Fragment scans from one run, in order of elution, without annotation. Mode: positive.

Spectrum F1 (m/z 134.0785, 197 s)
{"mz_array": [134.076,105.050,77.044,95.054,106.069,79.061,104.055,78.051,91.044,62.936,86.098,96.054,80.056,89.045], "intensity_array": [1000,832,382,337,213,196,76,50,46,41,40,38,37,37]}

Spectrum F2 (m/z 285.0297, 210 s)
{"mz_array": [156.016,108.049,92.054,130.021,110.065,157.019,120.061,109.054], "intensity_array": [1000,944,622,97,91,55,52,42]}

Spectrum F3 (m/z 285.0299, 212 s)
{"mz_array": [108.049,156.016,92.054,130.021,110.065,157.018,109.053,120.060,93.058], "intensity_array": [1000,957,660,103,83,69,59,51,50]}

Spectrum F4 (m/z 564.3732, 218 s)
{"mz_array": [133.090,89.064,177.116,547.334,548.342,221.145,175.099,134.093,503.276], "intensity_array": [1000,642,303,163,69,56,45,44,43]}

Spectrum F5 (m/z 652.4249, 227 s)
{"mz_array": [133.090,177.116,89.065,635.387,178.120,131.076,221.139,87.050,636.394,134.093,175.101,309.201], "intensity_array": [1000,449,413,184,85,80,77,67,62,59,55,53]}

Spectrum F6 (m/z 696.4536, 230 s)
{"mz_array": [133.090,177.116,89.065,679.408,221.144,680.410,265.167,87.047], "intensity_array": [1000,369,345,222,89,72,61,50]}

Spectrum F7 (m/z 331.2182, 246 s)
{"mz_array": [329.193,155.026,103.045,329.157], "intensity_array": [1000,193,162,158]}

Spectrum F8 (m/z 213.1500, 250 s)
{"mz_array": [129.052,113.021,145.047,111.042,195.135,95.011,131.031,130.054,127.036,84.966], "intensity_array": [1000,326,274,256,142,138,113,97,86,52]}

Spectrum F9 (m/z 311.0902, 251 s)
{"mz_array": [156.081,156.016,108.049,92.055,245.107,154.065,218.027,155.073,157.084,173.062,230.084], "intensity_array": [1000,426,352,195,127,111,97,75,72,71,41]}

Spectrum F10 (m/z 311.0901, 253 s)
{"mz_array": [156.081,156.016,108.049,92.054,245.107,154.065,155.073,218.027,173.063,157.084,230.083,141.057], "intensity_array": [1000,401,380,225,114,102,79,76,69,69,44,40]}

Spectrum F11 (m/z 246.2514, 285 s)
{"mz_array": [228.236,88.081,106.091,70.070,202.223,102.094,184.211,84.965,229.239], "intensity_array": [1000,652,545,315,270,177,125,106,102]}

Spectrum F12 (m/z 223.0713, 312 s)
{"mz_array": [209.015,207.037,191.007,139.928,195.002,208.039,210.018,159.938], "intensity_array": [1000,611,327,290,157,145,138,120]}

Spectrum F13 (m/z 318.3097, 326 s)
{"mz_array": [256.267,257.270,88.081,102.096,300.294], "intensity_array": [1000,154,106,102,54]}

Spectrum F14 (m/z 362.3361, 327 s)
{"mz_array": [256.267,257.270,88.081,344.318,102.095], "intensity_array": [1000,166,84,78,41]}

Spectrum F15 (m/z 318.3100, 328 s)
{"mz_array": [256.266,88.080,257.272,300.295,102.097,84.964,212.240], "intensity_array": [1000,196,171,107,87,62,43]}

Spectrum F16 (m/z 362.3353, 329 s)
{"mz_array": [256.267,300.294,257.269,102.096,344.314,301.294,132.107,88.081], "intensity_array": [1000,312,165,63,63,57,51,45]}

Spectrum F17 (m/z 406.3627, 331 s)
{"mz_array": [256.268,257.271,300.293,388.348,88.080,301.296,344.323], "intensity_array": [1000,267,162,96,81,53,47]}

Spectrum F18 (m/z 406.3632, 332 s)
{"mz_array": [256.267,257.270,388.344,102.098,88.081,389.352], "intensity_array": [1000,192,86,65,62,40]}

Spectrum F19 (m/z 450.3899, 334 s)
{"mz_array": [256.267,300.295,257.270,432.373,301.297,388.347,146.123,433.371], "intensity_array": [1000,240,219,184,64,61,45,42]}

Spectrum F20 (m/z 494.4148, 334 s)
{"mz_array": [256.268,344.318,300.292,388.347,257.271,476.396,345.322,432.375,238.255], "intensity_array": [1000,755,685,469,221,206,198,162,135]}

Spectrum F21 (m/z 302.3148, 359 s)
{"mz_array": [284.299,88.081,106.092,70.070,258.281,84.965,119.089], "intensity_array": [1000,714,565,356,328,301,255]}

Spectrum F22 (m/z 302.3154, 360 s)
{"mz_array": [284.298,88.081,106.092,285.305,102.094,70.072,258.279,240.272], "intensity_array": [1000,702,557,179,149,138,114,108]}

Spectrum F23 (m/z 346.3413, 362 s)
{"mz_array": [284.298,285.302,88.081,102.095,328.325,229.005,174.875,159.009,84.964], "intensity_array": [1000,169,79,67,64,60,56,50,47]}

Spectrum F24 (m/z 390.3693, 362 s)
{"mz_array": [284.298,285.301,149.029,102.096,372.356,328.321], "intensity_array": [1000,251,51,48,44,41]}

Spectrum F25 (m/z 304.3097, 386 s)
{"mz_array": [212.241,91.059,84.965,213.246,92.064], "intensity_array": [1000,935,101,100,49]}

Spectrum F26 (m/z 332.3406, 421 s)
{"mz_array": [240.272,91.059,241.274,84.965,92.062,105.969], "intensity_array": [1000,740,162,68,55,43]}

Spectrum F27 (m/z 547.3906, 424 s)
{"mz_array": [547.383,133.975,115.964,279.064], "intensity_array": [1000,147,126,31]}

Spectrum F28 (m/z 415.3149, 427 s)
{"mz_array": [297.283,298.288], "intensity_array": [1000,298]}

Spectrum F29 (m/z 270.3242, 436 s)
{"mz_array": [85.106,71.090], "intensity_array": [1000,705]}

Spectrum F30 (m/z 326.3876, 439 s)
{"mz_array": [186.226,184.211,97.973,280.853,159.975,200.843,84.966,113.967,187.230], "intensity_array": [1000,140,131,128,113,112,96,93,87]}

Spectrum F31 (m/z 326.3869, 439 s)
{"mz_array": [186.226,159.973,97.973,184.212,77.011,113.970,200.840,208.889,149.953,141.960,136.955,280.850,262.841], "intensity_array": [1000,304,270,210,196,185,170,159,146,132,116,104,103]}

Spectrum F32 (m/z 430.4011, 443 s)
{"mz_array": [311.299,312.300], "intensity_array": [1000,202]}

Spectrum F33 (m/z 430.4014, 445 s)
{"mz_array": [311.298,312.300], "intensity_array": [1000,356]}

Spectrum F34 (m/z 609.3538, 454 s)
{"mz_array": [607.326], "intensity_array": [1000]}

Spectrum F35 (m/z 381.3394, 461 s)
{"mz_array": [129.053,145.047,363.321,111.042,131.030,364.322,347.295,365.304,146.047,130.052], "intensity_array": [1000,685,410,363,287,239,230,226,138,114]}

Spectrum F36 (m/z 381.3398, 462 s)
{"mz_array": [129.053,145.047,363.326,111.042,131.031,365.300,130.056,347.291,364.327,127.033,113.022], "intensity_array": [1000,779,475,351,134,133,129,129,116,102,91]}

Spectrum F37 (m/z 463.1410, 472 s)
{"mz_array": [299.065,223.067,225.046,300.065,281.053,285.013,301.061,224.068,355.074,226.046,227.047,297.086,282.056,167.059,149.050,267.001,283.033,356.070,286.012], "intensity_array": [1000,783,725,307,218,177,145,138,138,125,112,97,90,85,58,52,52,45,44]}

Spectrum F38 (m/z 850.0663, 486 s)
{"mz_array": [808.002,809.002,299.262], "intensity_array": [1000,203,121]}

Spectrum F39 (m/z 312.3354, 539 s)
{"mz_array": [88.082], "intensity_array": [1000]}

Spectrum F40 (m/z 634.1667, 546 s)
{"mz_array": [357.070,358.079,223.065,287.012,286.011,285.011,356.065,300.063,225.050,299.077,227.042,355.074,224.066,362.032,302.064,373.112,303.057,73.051,301.058,631.445,288.010], "intensity_array": [1000,621,529,495,465,441,431,422,419,361,352,339,333,306,291,281,275,254,254,248,239]}

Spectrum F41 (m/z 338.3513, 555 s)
{"mz_array": [97.106,135.121,83.091,121.106,149.137,100.080,107.091,109.105,114.096,111.121,303.308,139.115,321.320,95.090,163.152,128.112,69.076,81.075,125.100,111.085,97.069,93.074], "intensity_array": [1000,973,871,666,608,556,499,495,484,447,442,434,433,426,418,396,393,392,318,316,303,292]}

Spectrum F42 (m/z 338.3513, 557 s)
{"mz_array": [97.106,83.091,135.121,121.105,95.090,100.080,128.112,111.085,149.136,114.096,97.069,81.076,107.090,109.106,125.101,303.309,111.121,93.075,321.321,139.116,69.076,142.127], "intensity_array": [1000,952,854,765,613,605,600,598,578,571,524,493,483,446,418,394,383,380,374,333,314,309]}

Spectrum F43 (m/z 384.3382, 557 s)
{"mz_array": [92.057], "intensity_array": [1000]}

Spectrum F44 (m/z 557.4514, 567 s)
{"mz_array": [284.815,176.071], "intensity_array": [1000,796]}

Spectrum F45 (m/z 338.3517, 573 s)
{"mz_array": [88.081,97.107,114.096,81.073,100.082,95.090,149.133], "intensity_array": [1000,442,303,262,242,239,219]}

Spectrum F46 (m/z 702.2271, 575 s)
{"mz_array": [355.072,299.065,223.066,359.030,429.091,371.104,356.071,285.014,225.047,430.091,357.071,297.084,224.068,300.066,361.029,167.059,281.053,360.029,286.011,341.020,73.052,373.101], "intensity_array": [1000,604,459,415,317,311,275,246,231,179,170,152,147,142,139,125,117,110,97,97,88,71]}

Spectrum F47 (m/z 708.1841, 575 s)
{"mz_array": [301.064,360.037,706.487,361.030,357.073,223.067,358.066,299.070,356.081,373.101,73.053,359.067,372.105,359.033,705.463,225.062,300.071], "intensity_array": [1000,810,767,665,632,562,557,524,524,513,502,502,470,449,422,416,416]}

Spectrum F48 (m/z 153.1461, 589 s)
{"mz_array": [153.143,125.112,96.085,111.098,109.080,98.087,123.096,124.091], "intensity_array": [1000,108,55,42,25,24,23,21]}

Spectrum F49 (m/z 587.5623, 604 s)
{"mz_array": [585.385], "intensity_array": [1000]}

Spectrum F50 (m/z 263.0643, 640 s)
{"mz_array": [121.971,123.969,181.007,183.006,139.981,131.966,133.965,144.986,261.135,191.003,146.984,179.012,193.003], "intensity_array": [1000,353,314,188,180,177,163,143,135,123,90,69,49]}

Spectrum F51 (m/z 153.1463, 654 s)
{"mz_array": [153.143,125.112,96.085,98.089,111.094,138.118,137.107,97.083,94.069], "intensity_array": [1000,124,51,50,43,21,18,15,14]}

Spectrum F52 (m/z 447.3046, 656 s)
{"mz_array": [445.281,445.246,444.318,212.241], "intensity_array": [1000,528,233,130]}

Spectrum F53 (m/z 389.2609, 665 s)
{"mz_array": [387.235,284.298], "intensity_array": [1000,295]}

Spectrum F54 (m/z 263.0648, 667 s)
{"mz_array": [121.970,181.007,123.968,131.966,144.986,183.006,261.133,191.002,139.981,146.984,179.011,141.978,133.962], "intensity_array": [1000,497,339,260,246,154,145,136,119,118,73,59,56]}

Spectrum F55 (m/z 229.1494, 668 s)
{"mz_array": [148.982,158.977,121.972,171.997,229.146,148.089], "intensity_array": [1000,118,109,74,63,55]}

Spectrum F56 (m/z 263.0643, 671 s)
{"mz_array": [121.970,181.006,123.969,144.986,183.005,139.981,131.966,179.011,146.985,261.132,191.004,133.964,141.976,140.993,122.973], "intensity_array": [1000,475,358,286,202,169,160,106,92,90,64,61,57,54,50]}

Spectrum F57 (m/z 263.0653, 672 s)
{"mz_array": [121.971,123.968,181.007,131.966,183.007,139.981,191.004,144.986,133.965,261.135,146.987,179.012,149.979,138.998,192.997,141.980,62.935,103.960], "intensity_array": [1000,578,516,280,272,214,182,180,143,114,110,78,67,56,55,54,42,41]}

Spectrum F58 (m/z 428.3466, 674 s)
{"mz_array": [90.982,158.971,426.309,426.273], "intensity_array": [1000,730,730,472]}

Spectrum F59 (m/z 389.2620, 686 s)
{"mz_array": [387.235,184.983,319.135,284.304], "intensity_array": [1000,218,149,138]}

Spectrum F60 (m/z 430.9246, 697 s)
{"mz_array": [428.336,429.331,429.246,158.972,90.983,226.950,240.271,284.299], "intensity_array": [1000,362,254,122,112,61,55,48]}

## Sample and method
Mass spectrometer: impact
Study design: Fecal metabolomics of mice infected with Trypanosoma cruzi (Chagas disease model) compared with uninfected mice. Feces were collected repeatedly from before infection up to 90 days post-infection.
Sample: method: LC-MS C18 positive ESI, maXis Impact; run type: blank
